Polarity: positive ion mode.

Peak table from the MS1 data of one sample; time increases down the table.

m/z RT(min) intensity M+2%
482.683 19.22 7.1e0 -
133.930 19.22 5.1e0 -
144.962 19.23 2.4e1 -
265.866 19.23 1.5e1 -
252.852 19.23 6.6e0 -
531.812 19.25 4.1e0 -
125.964 19.27 1.9e1 -
401.741 19.27 6.1e0 -
413.742 19.27 5.3e0 -
257.253 19.27 4.1e0 -
221.085 19.28 1.8e1 -
510.732 19.28 5.1e0 -
161.968 19.30 1.8e1 -
287.835 19.30 1.0e1 -
171.149 19.30 4.1e0 -
569.635 19.32 9.8e0 -
382.833 19.35 1.4e1 -
260.887 19.37 1.0e1 -
244.885 19.37 8.1e0 -
107.951 19.40 5.1e0 -
278.893 19.42 6.1e0 -
